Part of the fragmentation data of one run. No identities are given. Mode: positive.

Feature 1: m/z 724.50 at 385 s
249.063 / 46, 265.034 / 63, 281.011 / 90, 444.160 / 61, 475.152 / 33,
549.063 / 30, 589.322 / 78, 590.315 / 37, 665.226 / 39, 701.200 / 43,
701.273 / 60, 702.317 / 28, 703.231 / 31, 703.361 / 88, 705.311 / 74,
705.696 / 51, 706.362 / 60, 706.399 / 100, 707.424 / 34, 709.198 / 34,
709.264 / 29, 710.199 / 28, 713.387 / 69, 714.352 / 29, 716.323 / 78,
716.839 / 46, 717.080 / 51, 717.310 / 54, 717.360 / 46, 717.812 / 29,
719.184 / 89, 719.313 / 29, 722.387 / 57

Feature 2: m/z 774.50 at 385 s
243.053 / 41, 249.059 / 27, 265.038 / 38, 281.011 / 65, 281.054 / 21,
282.015 / 26, 417.230 / 16, 504.107 / 17, 533.090 / 15, 550.057 / 18,
559.015 / 16, 565.043 / 24, 623.006 / 17, 624.996 / 29, 633.292 / 38,
649.251 / 45, 701.204 / 27, 717.182 / 22, 750.463 / 90, 752.449 / 35,
753.201 / 18, 754.491 / 18, 756.180 / 18, 757.265 / 18, 758.234 / 72,
758.396 / 93, 759.224 / 100, 760.228 / 81, 761.178 / 26, 762.243 / 18,
765.451 / 19, 766.429 / 98, 767.449 / 28, 769.501 / 28, 771.336 / 37,
772.257 / 19

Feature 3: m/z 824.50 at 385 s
243.052 / 38, 265.030 / 44, 281.005 / 100, 283.006 / 31, 355.053 / 17,
412.912 / 17, 549.049 / 17, 565.035 / 20, 566.868 / 18, 607.015 / 23,
634.287 / 35, 717.163 / 35, 736.060 / 20, 785.318 / 21, 803.252 / 37,
803.316 / 26, 805.299 / 16, 805.695 / 21, 807.203 / 21, 810.344 / 26,
810.453 / 37, 811.820 / 16, 812.228 / 16, 812.355 / 21, 814.345 / 21,
816.381 / 37, 817.455 / 16, 818.400 / 32, 819.338 / 16, 819.431 / 21

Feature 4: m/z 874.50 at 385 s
112.895 / 33, 243.054 / 31, 265.035 / 69, 281.009 / 100, 282.996 / 24,
453.149 / 24, 507.069 / 38, 574.478 / 27, 581.026 / 27, 588.773 / 20,
628.154 / 32, 633.276 / 28, 643.150 / 21, 707.003 / 30, 717.166 / 30,
722.654 / 23, 732.902 / 46, 733.150 / 38, 748.909 / 23, 753.945 / 31,
755.117 / 31, 756.883 / 46, 787.968 / 24, 851.044 / 41, 851.188 / 49,
857.401 / 33, 861.542 / 75, 861.756 / 58, 863.484 / 33, 864.698 / 25,
867.504 / 33, 869.086 / 50, 869.422 / 25, 871.114 / 25, 872.786 / 33

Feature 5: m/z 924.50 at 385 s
112.897 / 30, 114.889 / 32, 243.054 / 39, 265.034 / 25, 281.016 / 99,
414.890 / 19, 693.193 / 32, 719.169 / 100, 876.269 / 36, 900.556 / 37,
901.552 / 28, 902.172 / 28, 905.558 / 37, 906.236 / 19, 906.291 / 28,
906.465 / 37, 907.312 / 28, 907.392 / 46, 907.720 / 28, 908.250 / 19,
908.869 / 56, 908.946 / 28, 910.466 / 19, 911.374 / 56, 911.432 / 37,
912.458 / 28, 917.216 / 37, 917.262 / 42, 917.716 / 37, 918.461 / 19,
919.155 / 37, 919.557 / 65, 920.705 / 19, 922.005 / 71

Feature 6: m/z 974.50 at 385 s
265.037 / 69, 281.010 / 100, 283.010 / 37, 549.055 / 36, 659.146 / 32,
701.188 / 33, 711.117 / 33, 859.850 / 36, 919.052 / 38, 950.983 / 38,
953.220 / 67, 955.851 / 58, 956.039 / 38, 956.222 / 67, 957.083 / 29,
957.961 / 38, 958.377 / 29, 958.643 / 39, 959.098 / 87, 959.415 / 29,
959.443 / 44, 960.748 / 29, 963.586 / 29, 964.963 / 29, 965.437 / 29,
965.705 / 39, 966.873 / 39, 968.674 / 29, 968.722 / 29, 969.984 / 39,
970.286 / 63, 970.543 / 29, 971.225 / 39, 971.300 / 58, 972.942 / 87,
974.498 / 29

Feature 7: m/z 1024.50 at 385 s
265.037 / 25, 283.011 / 26, 846.765 / 30, 1002.009 / 33, 1002.291 / 65,
1002.428 / 33, 1004.290 / 33, 1004.662 / 50, 1005.362 / 33, 1005.898 / 45,
1006.435 / 66, 1006.682 / 57, 1006.951 / 41, 1007.179 / 49, 1010.682 / 33,
1011.581 / 62, 1012.048 / 33, 1012.704 / 33, 1013.729 / 33, 1015.429 / 33,
1015.942 / 33, 1016.693 / 49, 1017.550 / 49, 1017.879 / 74, 1018.636 / 41,
1018.672 / 33, 1019.790 / 41, 1020.418 / 50, 1021.328 / 50, 1022.281 / 100,
1022.942 / 67

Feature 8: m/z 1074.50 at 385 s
243.047 / 42, 265.043 / 29, 281.008 / 75, 977.429 / 36, 978.262 / 32,
1022.416 / 32, 1022.651 / 32, 1052.529 / 33, 1053.073 / 50, 1053.775 / 33,
1056.258 / 33, 1058.953 / 33, 1061.859 / 41, 1062.301 / 62, 1063.065 / 33,
1066.660 / 33, 1067.697 / 50, 1067.889 / 100, 1068.116 / 75, 1068.291 / 58,
1068.482 / 88, 1068.713 / 83, 1068.890 / 38, 1070.972 / 33, 1072.452 / 50

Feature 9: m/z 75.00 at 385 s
50.013 / 4, 51.022 / 10, 53.001 / 23, 53.038 / 3, 55.052 / 5,
56.049 / 16, 56.959 / 4, 58.028 / 7, 58.069 / 4, 58.870 / 7,
59.053 / 100, 60.045 / 10, 60.057 / 2, 60.079 / 10, 61.036 / 20,
65.044 / 4, 69.042 / 31, 70.065 / 14, 72.080 / 12

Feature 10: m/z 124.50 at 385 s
53.037 / 9, 55.053 / 19, 58.030 / 7, 58.064 / 68, 59.048 / 50,
59.071 / 24, 65.037 / 34, 66.042 / 6, 67.054 / 8, 68.053 / 6,
69.034 / 13, 69.070 / 12, 70.064 / 27, 72.080 / 20, 73.064 / 24,
77.037 / 18, 79.054 / 29, 81.070 / 13, 91.054 / 34, 92.053 / 12,
93.062 / 10, 96.043 / 6, 99.078 / 6, 100.077 / 10, 106.064 / 6,
107.074 / 10, 108.075 / 10, 109.009 / 8, 109.099 / 6, 115.054 / 13,
117.058 / 24, 118.065 / 27, 118.085 / 100, 120.082 / 9, 121.029 / 23,
122.090 / 13

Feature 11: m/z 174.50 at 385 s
55.053 / 6, 65.038 / 7, 67.028 / 7, 69.043 / 15, 69.068 / 5,
70.064 / 8, 73.064 / 7, 77.038 / 9, 91.053 / 31, 93.066 / 6,
96.054 / 7, 103.049 / 10, 105.067 / 8, 107.081 / 6, 115.054 / 41,
116.060 / 18, 117.059 / 27, 118.064 / 100, 119.066 / 8, 120.078 / 12,
124.049 / 91, 125.052 / 11, 127.053 / 6, 128.058 / 7, 130.066 / 7,
132.080 / 6, 142.066 / 17, 143.073 / 43, 144.080 / 28, 146.059 / 75,
147.063 / 10, 149.022 / 12, 157.089 / 6, 158.096 / 6, 162.110 / 10,
170.061 / 12

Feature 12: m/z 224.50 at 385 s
91.055 / 10, 115.054 / 18, 116.057 / 7, 117.059 / 17, 118.065 / 71,
119.069 / 11, 120.080 / 3, 127.053 / 3, 128.053 / 4, 129.068 / 3,
130.065 / 16, 131.071 / 4, 132.081 / 19, 133.085 / 5, 136.075 / 4,
142.064 / 13, 143.073 / 27, 144.080 / 32, 145.080 / 7, 146.059 / 100,
147.063 / 20, 149.023 / 7, 159.091 / 22, 160.076 / 6, 170.060 / 15,
171.062 / 3, 177.126 / 3, 188.070 / 73, 189.074 / 27, 190.074 / 4,
203.055 / 2, 205.098 / 16, 205.159 / 8, 206.162 / 2, 219.172 / 4,
220.181 / 5

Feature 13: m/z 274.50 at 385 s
57.069 / 2, 59.054 / 3, 87.043 / 3, 89.060 / 6, 103.039 / 4,
119.082 / 3, 121.028 / 5, 121.087 / 3, 131.073 / 3, 133.084 / 11,
146.063 / 2, 147.066 / 4, 149.024 / 100, 150.027 / 11, 151.096 / 7,
152.103 / 2, 163.096 / 10, 165.074 / 3, 166.089 / 2, 177.112 / 3,
195.121 / 3, 205.086 / 8, 207.123 / 8, 209.109 / 3, 219.128 / 2,
221.101 / 5, 235.122 / 2, 239.147 / 14, 240.149 / 2, 253.126 / 11,
261.129 / 19, 265.031 / 6, 266.038 / 2, 267.109 / 4, 270.278 / 3

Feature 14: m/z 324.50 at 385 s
87.045 / 19, 89.060 / 11, 131.072 / 10, 133.089 / 19, 151.094 / 10,
165.078 / 12, 173.079 / 16, 175.100 / 14, 197.929 / 9, 207.127 / 10,
209.103 / 13, 217.111 / 12, 221.104 / 11, 245.150 / 10, 249.060 / 18,
263.154 / 17, 265.036 / 32, 281.005 / 10, 295.146 / 11, 301.139 / 18,
303.143 / 12, 304.155 / 12, 305.063 / 18, 305.123 / 76, 306.131 / 20,
307.113 / 90, 308.125 / 11, 309.118 / 11, 311.138 / 12, 313.194 / 10,
317.140 / 31, 319.092 / 16, 319.129 / 18, 321.097 / 100, 321.145 / 16,
322.095 / 16

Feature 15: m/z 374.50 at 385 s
73.046 / 20, 128.069 / 24, 149.024 / 62, 162.092 / 24, 175.035 / 20,
175.099 / 18, 180.102 / 16, 188.072 / 20, 191.010 / 20, 199.924 / 17,
217.108 / 19, 219.123 / 18, 249.064 / 32, 250.966 / 17, 265.036 / 28,
267.001 / 82, 268.000 / 21, 281.053 / 21, 297.125 / 17, 337.148 / 19,
351.151 / 37, 353.176 / 18, 355.072 / 100, 356.076 / 24, 357.060 / 33,
359.133 / 58, 361.128 / 93, 362.139 / 21, 363.116 / 20, 364.228 / 21,
365.127 / 32, 365.177 / 33, 366.153 / 20, 369.170 / 17, 371.103 / 73,
372.107 / 26

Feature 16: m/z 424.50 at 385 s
133.086 / 15, 146.062 / 21, 149.024 / 13, 175.098 / 11, 188.071 / 92,
189.076 / 12, 195.123 / 14, 205.096 / 100, 206.102 / 13, 207.034 / 20,
221.084 / 17, 227.079 / 67, 243.057 / 11, 249.062 / 31, 265.035 / 31,
281.009 / 20, 281.097 / 12, 295.105 / 16, 331.167 / 36, 347.157 / 15,
385.208 / 22, 392.219 / 11, 404.217 / 21, 406.182 / 14, 407.130 / 11,
407.183 / 54, 408.187 / 18, 409.188 / 18, 410.226 / 52, 416.215 / 72,
417.220 / 20, 418.228 / 16, 419.155 / 13, 420.188 / 24, 421.163 / 68,
422.177 / 12

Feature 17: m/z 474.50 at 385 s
147.066 / 15, 205.098 / 12, 207.033 / 19, 221.086 / 31, 249.062 / 27,
265.035 / 31, 281.053 / 11, 295.101 / 13, 317.114 / 11, 341.021 / 53,
342.021 / 24, 343.013 / 12, 369.122 / 14, 429.095 / 44, 430.089 / 26,
443.140 / 12, 443.213 / 25, 445.123 / 69, 446.124 / 37, 447.122 / 27,
451.206 / 100, 452.214 / 24, 453.173 / 56, 454.190 / 12, 455.177 / 20,
459.165 / 16, 460.228 / 11, 461.245 / 11, 462.151 / 11, 464.219 / 26,
465.130 / 11, 465.196 / 68, 466.200 / 13, 467.190 / 95, 468.194 / 29,
469.176 / 28

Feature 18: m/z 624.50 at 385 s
221.084 / 21, 243.061 / 8, 265.036 / 18, 266.999 / 12, 281.005 / 11,
281.049 / 14, 353.138 / 7, 355.070 / 60, 356.071 / 32, 357.068 / 12,
407.171 / 7, 491.100 / 7, 594.261 / 12, 600.366 / 11, 601.346 / 9,
602.197 / 9, 602.317 / 11, 603.285 / 12, 605.292 / 8, 606.182 / 9,
606.284 / 7, 607.209 / 8, 610.185 / 100, 611.178 / 67, 611.289 / 68,
612.178 / 53, 612.298 / 33, 613.176 / 19, 613.256 / 16, 614.187 / 17,
615.162 / 16, 615.356 / 13, 616.338 / 11, 617.406 / 20, 618.402 / 9,
620.261 / 18

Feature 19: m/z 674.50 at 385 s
112.893 / 22, 221.084 / 36, 265.034 / 81, 281.006 / 77, 295.102 / 23,
341.017 / 44, 342.029 / 37, 355.069 / 29, 429.093 / 69, 430.090 / 36,
431.085 / 39, 434.222 / 24, 445.155 / 36, 475.127 / 33, 649.250 / 58,
653.371 / 88, 654.233 / 29, 655.177 / 44, 655.311 / 27, 655.361 / 81,
656.360 / 34, 657.287 / 100, 658.334 / 20, 658.410 / 90, 659.241 / 22,
659.442 / 20, 660.255 / 44, 663.327 / 29, 664.306 / 20, 665.129 / 24,
665.215 / 29, 667.265 / 24, 669.333 / 49, 671.233 / 20, 671.296 / 20,
672.350 / 20

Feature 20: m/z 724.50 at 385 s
243.050 / 33, 265.038 / 58, 267.028 / 18, 281.011 / 48, 525.890 / 17,
567.037 / 17, 586.757 / 18, 589.312 / 31, 590.313 / 31, 634.286 / 21,
649.250 / 46, 666.226 / 28, 684.329 / 19, 696.194 / 19, 700.314 / 19,
701.107 / 19, 701.269 / 19, 702.228 / 43, 703.222 / 26, 703.347 / 19,
706.374 / 68, 706.426 / 19, 707.418 / 67, 709.198 / 22, 709.384 / 63,
711.300 / 29, 713.366 / 34, 714.345 / 66, 716.336 / 100, 716.840 / 27,
717.161 / 29, 717.301 / 49, 717.362 / 39, 719.824 / 19, 721.361 / 19,
722.318 / 19

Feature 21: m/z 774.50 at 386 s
112.894 / 17, 243.051 / 35, 265.034 / 17, 267.035 / 16, 281.011 / 49,
281.051 / 17, 283.002 / 14, 415.047 / 25, 425.177 / 16, 503.120 / 20,
565.050 / 18, 633.266 / 52, 649.248 / 15, 750.464 / 44, 751.444 / 37,
752.214 / 21, 753.013 / 21, 756.498 / 23, 758.230 / 77, 758.934 / 18,
759.230 / 100, 759.354 / 18, 760.219 / 32, 761.232 / 30, 761.753 / 14,
763.198 / 14, 764.318 / 14, 765.350 / 25, 765.452 / 25, 766.133 / 25,
766.448 / 52, 767.220 / 32, 768.324 / 14, 770.792 / 18, 771.254 / 32,
772.152 / 16

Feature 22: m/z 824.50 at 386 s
206.981 / 25, 243.052 / 28, 265.035 / 53, 281.006 / 100, 283.010 / 29,
355.065 / 25, 356.063 / 25, 504.100 / 17, 549.067 / 34, 559.108 / 23,
566.432 / 18, 624.969 / 19, 642.080 / 19, 643.133 / 19, 649.261 / 29,
693.588 / 20, 702.192 / 20, 727.146 / 21, 770.541 / 21, 800.853 / 57,
803.270 / 27, 805.360 / 27, 805.441 / 22, 805.737 / 22, 806.395 / 38,
807.374 / 27, 808.409 / 22, 810.382 / 38, 812.337 / 43, 814.834 / 16,
818.228 / 22, 818.737 / 22, 818.836 / 58, 819.384 / 38, 821.054 / 16,
821.318 / 22

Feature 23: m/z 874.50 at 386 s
112.896 / 20, 114.889 / 27, 243.054 / 45, 265.032 / 39, 281.010 / 100,
283.004 / 17, 574.761 / 24, 583.014 / 33, 622.990 / 25, 634.083 / 34,
663.098 / 35, 668.185 / 35, 683.970 / 26, 696.925 / 36, 719.152 / 27,
798.813 / 29, 850.778 / 59, 851.376 / 20, 853.120 / 30, 856.758 / 20,
856.848 / 20, 859.836 / 20, 861.354 / 40, 861.510 / 40, 863.503 / 45,
864.527 / 40, 865.323 / 30, 865.377 / 20, 865.660 / 20, 866.092 / 40,
866.998 / 20, 867.431 / 20, 868.866 / 30, 870.836 / 40, 871.495 / 40,
872.934 / 30

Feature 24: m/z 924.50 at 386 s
243.055 / 44, 265.033 / 31, 281.011 / 58, 282.009 / 11, 283.018 / 19,
355.068 / 17, 565.036 / 16, 565.075 / 12, 572.799 / 12, 602.737 / 16,
649.250 / 17, 665.712 / 17, 717.161 / 13, 741.285 / 13, 748.416 / 13,
901.327 / 20, 902.178 / 25, 903.837 / 15, 904.640 / 20, 904.767 / 20,
905.579 / 15, 906.263 / 20, 907.214 / 45, 907.990 / 20, 908.285 / 40,
909.025 / 15, 909.233 / 35, 910.251 / 15, 911.272 / 15, 911.995 / 10,
918.934 / 20, 919.341 / 15, 919.919 / 10, 920.167 / 20, 920.763 / 15,
922.019 / 100

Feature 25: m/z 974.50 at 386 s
112.896 / 21, 243.058 / 27, 265.038 / 46, 281.014 / 100, 581.017 / 14,
609.033 / 21, 633.272 / 28, 645.169 / 14, 717.169 / 38, 918.048 / 60,
950.930 / 17, 952.512 / 26, 952.778 / 17, 953.680 / 26, 954.435 / 17,
954.771 / 52, 955.971 / 17, 956.452 / 35, 957.946 / 35, 958.401 / 17,
958.479 / 35, 959.162 / 35, 959.291 / 26, 959.463 / 96, 961.591 / 70,
962.353 / 26, 964.426 / 17, 964.742 / 44, 964.988 / 44, 966.989 / 35,
969.067 / 18, 970.424 / 26, 970.866 / 18, 971.174 / 35, 971.262 / 35,
972.350 / 26

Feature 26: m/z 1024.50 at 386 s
243.056 / 17, 265.022 / 16, 281.009 / 100, 396.940 / 19, 550.026 / 14,
717.101 / 16, 814.053 / 44, 820.990 / 17, 972.914 / 18, 974.862 / 18,
1001.259 / 18, 1001.627 / 31, 1003.407 / 25, 1004.579 / 31, 1004.910 / 25,
1005.385 / 25, 1007.293 / 47, 1009.294 / 47, 1009.422 / 28, 1010.200 / 25,
1014.842 / 19, 1015.040 / 19, 1015.135 / 25, 1015.283 / 19, 1016.439 / 43,
1017.665 / 43, 1018.296 / 25, 1018.372 / 50, 1019.044 / 12, 1019.152 / 12,
1021.241 / 19

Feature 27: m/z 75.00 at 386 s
53.001 / 12, 53.038 / 7, 55.015 / 5, 55.051 / 4, 57.039 / 3,
58.029 / 10, 58.066 / 3, 59.049 / 100, 60.045 / 9, 60.076 / 3,
61.025 / 6, 61.037 / 11, 65.036 / 6, 69.043 / 25, 70.063 / 10,
72.080 / 10, 73.062 / 5

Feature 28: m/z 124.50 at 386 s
53.037 / 6, 55.054 / 14, 56.049 / 7, 57.066 / 6, 58.065 / 61,
59.048 / 36, 59.069 / 20, 65.038 / 20, 67.053 / 14, 69.068 / 8,
70.063 / 13, 72.045 / 7, 72.079 / 13, 73.063 / 28, 77.039 / 18,
79.054 / 7, 81.069 / 10, 85.062 / 11, 91.054 / 18, 93.042 / 6,
93.064 / 10, 97.063 / 12, 100.109 / 7, 103.054 / 8, 107.073 / 7,
108.078 / 8, 109.065 / 7, 110.068 / 6, 111.084 / 6, 115.053 / 7,
117.056 / 8, 118.085 / 100, 119.088 / 9, 120.085 / 8, 121.032 / 11,
122.095 / 10

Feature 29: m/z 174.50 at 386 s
55.026 / 6, 65.039 / 6, 67.029 / 7, 69.046 / 13, 70.066 / 10,
77.039 / 11, 91.054 / 29, 96.056 / 10, 103.048 / 10, 105.070 / 8,
112.078 / 5, 115.055 / 40, 116.060 / 14, 117.060 / 31, 118.066 / 94,
119.070 / 12, 120.082 / 9, 124.052 / 100, 125.055 / 9, 127.055 / 7,
130.066 / 10, 132.083 / 6, 135.045 / 6, 135.111 / 5, 142.065 / 26,
143.073 / 43, 144.048 / 6, 144.082 / 30, 145.087 / 7, 146.061 / 67,
147.064 / 8, 149.024 / 13, 157.092 / 7, 162.116 / 10, 163.041 / 6,
170.060 / 14

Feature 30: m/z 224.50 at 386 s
89.059 / 3, 91.055 / 8, 103.053 / 3, 115.056 / 18, 116.059 / 5,
117.060 / 17, 118.066 / 69, 119.069 / 11, 120.081 / 2, 127.055 / 3,
128.053 / 4, 130.066 / 15, 131.074 / 4, 132.082 / 19, 133.085 / 5,
136.076 / 5, 142.065 / 14, 143.073 / 28, 144.081 / 31, 145.085 / 5,
146.060 / 100, 147.064 / 16, 149.024 / 9, 159.065 / 3, 159.092 / 14,
160.083 / 6, 165.056 / 2, 170.061 / 14, 171.063 / 2, 177.127 / 3,
188.071 / 77, 189.075 / 24, 205.097 / 8, 205.160 / 9, 219.177 / 2,
220.181 / 4

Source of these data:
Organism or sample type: Homo sapiens
Acquired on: TripleTOF 5600+
Method: SWATH positive mode
Clinical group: NASH with hepatocellular carcinoma
Material: serum
Title: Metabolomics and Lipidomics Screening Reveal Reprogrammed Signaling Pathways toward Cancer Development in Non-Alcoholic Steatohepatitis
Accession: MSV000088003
